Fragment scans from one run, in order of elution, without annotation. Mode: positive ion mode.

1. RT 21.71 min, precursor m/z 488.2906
strong (>30%): 219.1739 270.1230
medium (5-30%): 220.1773 252.1126 271.1265
weak (<5%): 253.1154

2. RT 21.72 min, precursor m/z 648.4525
strong (>30%): 219.1740
medium (5-30%): 212.1180 220.1773 430.2841
weak (<5%): 219.1959

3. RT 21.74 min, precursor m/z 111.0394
strong (>30%): 87.0044 88.0046
medium (5-30%): 77.9992 89.0021 96.0096 97.0098 98.0075
weak (<5%): 56.9655 67.0548 69.0704 70.9585 71.0610 72.9376 79.0182 86.0068 90.9481 100.0113

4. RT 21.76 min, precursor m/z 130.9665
strong (>30%): 87.0044 88.0046 89.0023 97.0098 113.9638
medium (5-30%): 57.0706 77.9992 78.9996 96.0097 98.0076 115.9642 117.9596
weak (<5%): 56.9655 72.9376 79.0183 79.9973 85.1016 86.0067 89.9402 100.0119 111.0205 116.9720

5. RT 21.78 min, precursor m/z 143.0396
strong (>30%): 70.0131 79.0183 88.0235 120.0235
medium (5-30%): 56.9655 102.0132 121.9661
weak (<5%): 60.9871 61.0078 78.9976 84.9600 97.0078 118.9673 122.0192

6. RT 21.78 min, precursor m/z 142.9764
strong (>30%): 70.0131 79.0183 88.0235 120.0236
medium (5-30%): 56.9655 61.0079 102.0132
weak (<5%): 60.9583 60.9871 78.9975 84.9601 97.0080 121.9661

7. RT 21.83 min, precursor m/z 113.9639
strong (>30%): 71.0296 91.0015
medium (5-30%): 62.0244 72.0284 72.9376 80.0348 81.9963 82.9947 89.0019 91.9999
weak (<5%): 69.0705 71.0609 74.0605 78.0372 81.0334 82.0142 83.0381 90.0010 98.0076 100.0065 100.0245 113.9640

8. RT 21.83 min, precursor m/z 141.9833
strong (>30%): 70.0131 79.0183 88.0235 120.0235
medium (5-30%): 56.9655 102.0132
weak (<5%): 60.9871 61.0078 78.9977 97.0078 116.9718 118.9673

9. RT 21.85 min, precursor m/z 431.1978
strong (>30%): 212.1179 219.1739 431.1973
medium (5-30%): 89.0600 98.9844 213.1218 220.0865 220.1774 237.1124 313.1442 429.2715
weak (<5%): 74.0968 94.0655 119.0607 119.0855 133.0857 195.0916 219.1520 219.1958 221.0895 314.1465

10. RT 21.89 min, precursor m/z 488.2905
strong (>30%): 219.1739 270.1233
medium (5-30%): 220.1772 252.1128 271.1263
weak (<5%): 212.1169

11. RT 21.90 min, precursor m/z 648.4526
strong (>30%): 219.1739
medium (5-30%): 212.1177 220.1771 430.2844
weak (<5%): 213.1206 219.1517 219.1960 431.2860

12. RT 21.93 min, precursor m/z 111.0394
strong (>30%): 87.0044 88.0046
medium (5-30%): 69.0704 71.0609 77.9992 89.0021 96.0096 97.0098 98.0074
weak (<5%): 55.0549 56.9655 70.9585 72.9376 79.0182 86.0068 100.0113

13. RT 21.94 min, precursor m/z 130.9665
strong (>30%): 87.0044 88.0046 89.0022 97.0098
medium (5-30%): 57.0706 77.9992 78.9995 79.0184 96.0096 98.0076 113.9637 115.9641 117.9596
weak (<5%): 56.9655 72.9377 84.0812 85.1016 86.0067 89.9403 100.0147 111.0204 116.9719

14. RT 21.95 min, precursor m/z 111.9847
strong (>30%): 87.0044 88.0046
medium (5-30%): 55.0549 56.9655 69.0704 71.0610 72.9376 77.9993 89.0019 96.0095 97.0098 98.0075
weak (<5%): 70.9584 78.9992 79.0181 83.0858 90.0011 90.9481 91.0014 96.0038 100.0114

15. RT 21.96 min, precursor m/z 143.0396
strong (>30%): 70.0131 79.0183 88.0235 120.0235
medium (5-30%): 56.9655 102.0132 121.9661
weak (<5%): 60.9583 60.9871 61.0078 78.9975 84.9601 122.0193

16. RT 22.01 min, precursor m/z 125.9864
strong (>30%): 81.0147 84.9601
medium (5-30%): 60.9583 72.0095 83.0132 90.0199 102.9705
weak (<5%): 56.9654 81.0703 92.0183 109.1013 124.0395

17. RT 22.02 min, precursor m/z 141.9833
strong (>30%): 70.0131 79.0183 88.0235 120.0235
medium (5-30%): 56.9654 102.0132
weak (<5%): 60.9871 61.0078 78.9976 86.0261 116.9720 118.9674

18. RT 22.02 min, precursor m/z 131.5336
strong (>30%): 87.0044 88.0046 89.0023 97.0098
medium (5-30%): 57.0706 77.9992 78.9996 96.0096 98.0076 113.9637 115.9641 117.9596
weak (<5%): 56.9654 72.9376 79.0183 79.9972 85.1016 100.0125 101.0119 105.0700 111.0202 116.9719

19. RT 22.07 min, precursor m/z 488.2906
strong (>30%): 219.1739 270.1230
medium (5-30%): 220.1773 252.1120 271.1270
weak (<5%): 89.0598 212.1181 219.1520 219.1959

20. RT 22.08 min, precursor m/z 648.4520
strong (>30%): 219.1739
medium (5-30%): 212.1177 220.1772 430.2854
weak (<5%): 213.1209 219.1519

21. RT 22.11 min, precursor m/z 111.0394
strong (>30%): 87.0044 88.0046
medium (5-30%): 69.0705 71.0609 77.9992 89.0020 96.0096 97.0098
weak (<5%): 55.0549 56.9655 67.0547 70.9584 72.9378 79.0184 86.0066 94.0122 98.0075 100.0114

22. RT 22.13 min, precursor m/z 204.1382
strong (>30%): 113.9637 149.0231 202.2440 204.1378
medium (5-30%): 57.0706 116.9518 121.9577 123.9550 131.9743 139.9821 180.9545
weak (<5%): 56.9654 101.9500 107.0854 115.9538 116.0527 121.1011 128.9511 134.9619 141.9695 150.0267 154.9895

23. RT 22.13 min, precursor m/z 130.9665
strong (>30%): 87.0044 88.0046 89.0023 97.0098 113.9637
medium (5-30%): 57.0706 77.9992 78.9995 79.0183 96.0096 98.0075 115.9641 117.9596
weak (<5%): 56.9654 72.9377 79.9970 85.1015 86.0068 89.9403 100.0118 111.0204 116.9718

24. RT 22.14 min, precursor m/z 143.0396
strong (>30%): 70.0131 79.0183 88.0235 120.0236
medium (5-30%): 56.9655 102.0132 121.9661
weak (<5%): 60.9871 61.0079 78.9977 84.9601 86.0260 118.9673 122.0193

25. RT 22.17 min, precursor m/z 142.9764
strong (>30%): 70.0131 79.0183 88.0235 120.0235
medium (5-30%): 56.9654 102.0132
weak (<5%): 60.9871 61.0078 78.9975 84.9600 86.0260 97.0078 118.9673 121.9661

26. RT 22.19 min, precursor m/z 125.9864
strong (>30%): 81.0147 84.9601
medium (5-30%): 60.9583 72.0095 83.0132 90.0199 102.9705
weak (<5%): 56.9655 71.9523 81.0703 92.0183 109.1012 124.0390

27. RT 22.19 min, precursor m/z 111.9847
strong (>30%): 87.0044 88.0046 89.0020
medium (5-30%): 56.9654 69.0705 70.9582 71.0609 72.9376 77.9992 96.0097 97.0098 98.0075 100.0114
weak (<5%): 55.0548 67.0547 68.0080 78.9994 79.0182 83.0861 90.0012 90.9479 91.0013

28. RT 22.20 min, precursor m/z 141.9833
strong (>30%): 70.0131 79.0183 88.0235
medium (5-30%): 56.9655 102.0132 120.0235
weak (<5%): 60.9871 61.0078 78.9976 116.9719 118.9673

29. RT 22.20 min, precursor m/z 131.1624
strong (>30%): 87.0044 88.0046 89.0022 97.0098
medium (5-30%): 57.0706 77.9992 96.0096 98.0075 113.9637 115.9641 117.9595 131.1623
weak (<5%): 56.9655 72.9375 78.9997 79.0183 79.9970 85.1015 89.9401 100.0120 111.0204 116.9718

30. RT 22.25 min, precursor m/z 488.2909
strong (>30%): 219.1740 270.1230
medium (5-30%): 220.1770 252.1121 271.1263
weak (<5%): 212.1169 219.1519 219.1961

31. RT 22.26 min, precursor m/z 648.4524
strong (>30%): 219.1739
medium (5-30%): 212.1179 220.1772 430.2895
weak (<5%): 213.1206

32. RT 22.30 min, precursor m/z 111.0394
strong (>30%): 87.0044 88.0046
medium (5-30%): 71.0609 77.9993 89.0021 96.0097 97.0098 98.0076
weak (<5%): 56.9655 67.0548 69.0705 70.9583 72.9376 79.0184 86.0065 100.0115

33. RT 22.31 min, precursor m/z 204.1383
strong (>30%): 113.9637 149.0231 202.2437 204.1377
medium (5-30%): 57.0706 116.0527 116.9519 121.9578 123.9548 128.9506 131.9742 139.9818 150.0266 180.9548
weak (<5%): 81.0702 101.9500 115.9538 121.1009 134.9618 141.9695 154.9898 161.0954

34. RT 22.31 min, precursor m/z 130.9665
strong (>30%): 87.0044 88.0046 89.0022 97.0098
medium (5-30%): 57.0706 77.9992 78.9995 79.0182 96.0097 98.0076 113.9637 115.9641 117.9595
weak (<5%): 56.9655 72.9377 84.0812 85.1016 86.0067 89.9403 100.0119 111.0204 116.9720

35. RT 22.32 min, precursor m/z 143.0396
strong (>30%): 70.0131 79.0183 88.0235 120.0235
medium (5-30%): 56.9655 102.0132 121.9661
weak (<5%): 60.9871 61.0078 78.9975 84.9601 86.0261 122.0191

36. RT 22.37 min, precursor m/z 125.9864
strong (>30%): 81.0147 84.9601
medium (5-30%): 60.9583 72.0096 83.0132 90.0199 102.9704
weak (<5%): 56.9655 64.9553 81.0704 84.0154 92.0184 102.0222 109.1012 124.0390

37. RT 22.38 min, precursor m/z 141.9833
strong (>30%): 70.0131 79.0183 88.0235 120.0236
medium (5-30%): 56.9655 102.0132
weak (<5%): 60.9871 61.0079 78.9976 86.0261 116.9719 118.9674

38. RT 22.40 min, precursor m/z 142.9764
strong (>30%): 70.0131 79.0183 88.0235
medium (5-30%): 56.9654 120.0235
weak (<5%): 60.9871 61.0078 78.9977 84.9600 86.0261 97.0078 102.0132 121.9661

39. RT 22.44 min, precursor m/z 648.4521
strong (>30%): 219.1740
medium (5-30%): 212.1179 220.1774 430.2836
weak (<5%): 431.2864

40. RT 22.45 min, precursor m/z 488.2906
strong (>30%): 219.1739 270.1229
medium (5-30%): 220.1776 252.1125 271.1268
weak (<5%): 89.0601 212.1175 219.1524 247.9258 412.9105 448.0856

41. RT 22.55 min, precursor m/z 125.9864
strong (>30%): 81.0148 84.9601
medium (5-30%): 60.9584 72.0095 83.0133 90.0199 102.9705
weak (<5%): 56.9655 64.9553 81.0701 92.0185 109.1013 124.0392

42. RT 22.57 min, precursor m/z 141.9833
strong (>30%): 70.0131 79.0183 88.0235
medium (5-30%): 56.9655 102.0132 120.0235
weak (<5%): 60.9871 61.0079 78.9977 116.9720 118.9674

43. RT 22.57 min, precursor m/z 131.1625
strong (>30%): 87.0044 88.0046 89.0023 97.0098
medium (5-30%): 57.0705 77.9992 79.0183 96.0096 98.0075 113.9637 115.9641 117.9596 131.1623
weak (<5%): 56.9655 72.9376 78.9995 79.9970 85.1015 86.0067 100.0136 111.0205 116.9719

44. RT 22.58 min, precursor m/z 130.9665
strong (>30%): 87.0044 88.0046 89.0023 97.0098
medium (5-30%): 57.0706 77.9992 78.9995 98.0075 113.9637 115.9641 117.9595
weak (<5%): 56.9655 72.9376 79.0183 79.9969 85.1015 86.0068 89.9402 96.0096 100.0106 111.0205 116.9721

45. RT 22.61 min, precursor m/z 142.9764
strong (>30%): 70.0131 79.0183 88.0235 120.0235
medium (5-30%): 56.9655 102.0132
weak (<5%): 60.9583 60.9871 61.0078 78.9975 84.9601 86.0261 97.0078 118.9673 121.9661 122.0192

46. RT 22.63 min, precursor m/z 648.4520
strong (>30%): 219.1741
medium (5-30%): 212.1179 220.1774 430.2848
weak (<5%): 213.1209 428.2686 431.2862

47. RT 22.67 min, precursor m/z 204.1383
strong (>30%): 113.9638 149.0231 202.2439 204.1378
medium (5-30%): 57.0706 115.9540 116.0529 116.9518 121.9576 123.9547 131.9740 139.9818 150.0263
weak (<5%): 72.9376 95.0857 107.0855 117.1467 128.9505 134.9623 139.9677 154.9900 180.9555

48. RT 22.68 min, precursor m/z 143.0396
strong (>30%): 70.0131 79.0183 88.0235
medium (5-30%): 56.9655 102.0132 120.0236 121.9661
weak (<5%): 60.9871 61.0079 78.9977 84.9601 86.0261 122.0192

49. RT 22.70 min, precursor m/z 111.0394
strong (>30%): 87.0044 88.0046
medium (5-30%): 55.0549 69.0704 71.0610 77.9992 89.0019 96.0096 97.0098 98.0074
weak (<5%): 56.9655 67.0548 70.9584 72.9376 79.0183 86.0069 100.0110

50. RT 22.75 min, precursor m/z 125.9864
strong (>30%): 81.0147 84.9601
medium (5-30%): 60.9583 72.0095 83.0132 90.0199
weak (<5%): 56.9655 81.0702 92.0185 102.9705 109.1012 124.0393

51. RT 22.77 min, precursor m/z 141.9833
strong (>30%): 70.0131 79.0183 88.0235 120.0236
medium (5-30%): 56.9655 102.0132
weak (<5%): 60.9871 61.0078 78.9977 86.0261 116.9720 118.9673

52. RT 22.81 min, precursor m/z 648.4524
strong (>30%): 219.1739
medium (5-30%): 212.1178 220.1774 430.2830
weak (<5%): 213.1207 431.2879

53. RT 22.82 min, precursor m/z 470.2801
strong (>30%): 212.1177 260.1641 470.2792
medium (5-30%): 192.1378 219.1736 248.2003 252.1120 261.1677 368.3521 414.2155
weak (<5%): 57.0705 62.0603 81.0701 133.0855 184.0718 213.1219 254.1288 311.2961 328.3197 352.1914 369.3562 415.2191

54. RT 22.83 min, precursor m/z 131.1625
strong (>30%): 87.0044 88.0046 89.0023 97.0098
medium (5-30%): 57.0706 77.9992 78.9996 96.0096 98.0075 113.9637 115.9641 117.9595 131.1623
weak (<5%): 56.9654 72.9376 79.0182 85.1015 86.0068 91.0546 100.0123 111.0203 116.9719

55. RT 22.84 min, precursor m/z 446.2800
strong (>30%): 428.2690 429.2722
medium (5-30%): 178.1223 195.0914 212.1179 234.1850 372.2065 389.2089 446.2805
weak (<5%): 179.1063 179.1253 211.1108 213.1215 219.1738 224.1178 225.1246 279.1490 335.2109 373.2097 390.2176 430.2751 444.2626

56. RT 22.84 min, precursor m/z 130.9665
strong (>30%): 87.0044 88.0046 89.0023 97.0098
medium (5-30%): 57.0706 77.9992 78.9996 96.0097 98.0075 113.9638 115.9642 117.9595
weak (<5%): 72.9377 79.0182 79.9968 85.1016 86.0068 89.9401 95.0121 100.0128 111.0205 116.9720

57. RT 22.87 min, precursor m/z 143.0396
strong (>30%): 70.0131 79.0183 88.0235
medium (5-30%): 56.9655 102.0132 120.0236 121.9661
weak (<5%): 60.9871 61.0078 78.9976 84.9601 86.0261 118.9673 122.0191

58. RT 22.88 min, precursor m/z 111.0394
strong (>30%): 87.0044 88.0046
medium (5-30%): 69.0705 71.0609 77.9992 89.0020 96.0095 97.0097 98.0074
weak (<5%): 55.0549 56.9654 67.0546 70.9585 72.9376 79.0183 83.0858 86.0065 90.9480 100.0112

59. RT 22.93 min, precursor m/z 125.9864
strong (>30%): 81.0147 84.9601
medium (5-30%): 60.9583 72.0096 83.0132 90.0199 102.9705
weak (<5%): 56.9655 64.9553 81.0704 92.0186 109.1014 124.0396

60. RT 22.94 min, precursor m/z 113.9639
strong (>30%): 71.0296 91.0014
medium (5-30%): 62.0244 72.0284 72.9376 80.0348 81.9963 89.0020 91.9999
weak (<5%): 69.0704 71.0609 74.0605 74.0970 78.0374 82.0142 82.9947 83.0384 90.0011 98.0077 100.0067 100.0245

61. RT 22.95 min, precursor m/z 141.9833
strong (>30%): 70.0131 79.0183 88.0235
medium (5-30%): 56.9655 102.0132 120.0235
weak (<5%): 60.9871 61.0078 78.9977 116.9720 118.9673

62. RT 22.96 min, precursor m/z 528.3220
strong (>30%): 219.1741 310.1545
medium (5-30%): 89.0601 220.1773 292.1437 293.1464 311.1575
weak (<5%): 67.0549 81.0701 102.0547 136.0618 138.9346 159.1180 202.7897 212.1174 380.3296

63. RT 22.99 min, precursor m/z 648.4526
strong (>30%): 219.1740
medium (5-30%): 212.1180 220.1777 430.2842
weak (<5%): 213.1215 431.2883

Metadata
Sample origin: Nelumbo nucifera
Acquired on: Q Exactive
Study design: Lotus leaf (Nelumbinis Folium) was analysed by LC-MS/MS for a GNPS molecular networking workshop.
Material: leaf
Method: Q Exactive
Dataset: Workshop molecular network
